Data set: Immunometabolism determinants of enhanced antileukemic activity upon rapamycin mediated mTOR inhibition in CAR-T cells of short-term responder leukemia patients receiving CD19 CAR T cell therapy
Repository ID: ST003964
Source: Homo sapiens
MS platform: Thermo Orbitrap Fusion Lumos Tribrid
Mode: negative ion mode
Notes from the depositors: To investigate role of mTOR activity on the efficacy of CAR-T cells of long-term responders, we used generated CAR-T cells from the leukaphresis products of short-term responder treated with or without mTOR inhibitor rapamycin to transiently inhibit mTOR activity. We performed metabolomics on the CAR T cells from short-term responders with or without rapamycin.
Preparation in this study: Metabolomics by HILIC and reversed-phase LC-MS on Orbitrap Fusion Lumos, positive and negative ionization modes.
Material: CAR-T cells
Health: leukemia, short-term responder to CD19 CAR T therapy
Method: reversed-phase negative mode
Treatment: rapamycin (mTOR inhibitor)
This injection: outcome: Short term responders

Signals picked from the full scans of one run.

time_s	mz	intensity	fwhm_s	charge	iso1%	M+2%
152	342.825	7.8e4	45	-	-	-
152	315.864	1.5e5	169	-	-	-
152	329.839	8.2e4	65	-	-	-
153	303.914	1.2e5	170	-	-	-
155	209.927	1.3e5	169	-	-	-
155	312.095	8.3e4	6	-	-	-
157	275.010	1.2e5	6	-	-	-
157	276.017	1.6e5	5	1	8	27
157	284.025	1.5e5	5	-	-	-
163	321.049	2.1e5	9	1	12	-
163	420.841	1.9e5	139	-	-	-
164	239.903	4.1e5	169	-	-	-
165	365.885	9.0e4	168	-	-	-
165	218.067	9.2e4	6	-	-	-
168	146.939	5.1e5	173	-	-	-
168	118.927	1.2e5	7	-	-	-
168	275.880	1.0e5	168	-	-	-
168	257.914	1.6e5	170	-	-	-
168	161.046	1.5e5	7	-	-	-
172	118.927	1.0e5	4	-	-	-
174	285.909	2.5e5	169	-	-	-
174	371.901	1.1e5	168	-	-	-
177	118.927	9.7e4	4	-	-	-
182	102.949	1.1e5	173	-	-	-
183	118.927	9.5e4	5	-	-	-
184	281.950	1.4e5	6	-	-	-
184	235.944	1.5e5	6	-	-	-
186	335.061	1.2e5	7	1	13	-
186	411.996	9.4e4	7	1	27	-
198	118.927	7.6e4	3	-	-	-
203	118.927	8.6e4	5	-	-	-
208	118.927	8.0e4	9	-	-	-
209	158.979	2.3e5	175	-	-	-
228	129.019	8.1e4	10	-	-	-
272	178.978	1.4e5	174	-	-	-
272	258.916	1.0e5	171	-	-	-
272	154.947	7.8e4	174	-	-	-
281	248.919	1.6e5	164	-	-	-
285	209.060	1.1e5	11	1	9	-
289	242.943	1.1e5	164	-	-	-
299	188.908	1.1e5	171	-	-	-
303	160.842	1.8e5	121	-	-	-
303	162.839	1.7e5	117	-	-	-
304	170.871	8.7e4	170	-	-	-
308	290.948	9.5e4	19	-	-	-
309	359.980	8.1e4	21	-	-	-
312	312.009	7.7e4	18	-	-	-
312	544.067	1.0e5	15	1	28	-
313	141.913	1.1e5	15	-	-	-
313	279.055	1.8e5	15	1	18	-
314	353.139	5.6e5	9	1	17	-
314	586.128	1.8e5	9	1	30	32
314	234.066	1.7e5	12	-	-	-
314	181.070	1.5e5	8	1	10	-
314	164.072	1.0e5	9	-	-	-
314	541.204	8.3e4	7	1	25	-
314	200.965	8.2e4	323	-	-	-
314	594.162	7.8e4	8	-	-	-
314	281.044	7.5e4	15	-	-	-
315	386.084	5.0e5	8	1	18	-
315	295.033	4.6e5	14	1	11	-
315	567.203	2.5e5	8	1	30	7
315	559.167	2.5e5	7	1	32	10
315	499.069	2.2e5	12	1	23	21
315	664.145	2.0e5	9	1	32	9
315	415.110	1.8e5	9	1	18	-
315	715.232	1.6e5	7	-	-	-
315	103.920	1.6e5	13	-	-	-
315	618.139	1.4e5	9	-	-	-
315	352.009	1.4e5	10	1	18	12
315	714.238	1.3e5	7	-	-	-
315	293.014	1.2e5	13	1	11	-
315	506.161	1.2e5	7	1	28	-
315	393.085	1.0e5	9	-	-	-
315	627.155	9.7e4	8	1	36	-
315	784.221	9.4e4	7	1	38	-
315	251.992	9.3e4	9	-	-	-
315	553.160	8.6e4	8	1	28	33
315	483.097	8.4e4	10	1	20	-
315	401.121	7.9e4	10	1	22	-
315	548.156	7.8e4	7	-	-	-
315	123.946	2.7e5	14	-	-	-
315	447.127	2.6e5	10	1	21	-
315	266.008	2.2e5	13	1	13	-
315	301.050	2.1e5	14	-	-	-
315	355.116	1.9e5	9	1	15	-
315	507.077	1.7e5	10	1	23	-
315	356.003	1.7e5	18	-	-	-
315	247.998	1.5e5	14	-	-	-
315	421.127	1.5e5	10	1	24	-
315	498.062	1.4e5	14	-	-	-
315	399.132	1.4e5	10	1	29	-
315	687.280	1.2e5	7	1	41	-
315	318.017	1.1e5	15	-	-	-
315	254.008	1.1e5	8	1	16	-
315	435.078	9.5e4	9	1	21	-
315	437.095	8.7e4	9	-	-	-
315	428.080	7.4e4	12	-	-	-
316	423.052	1.1e5	11	1	24	30
316	369.037	8.6e4	15	-	-	-
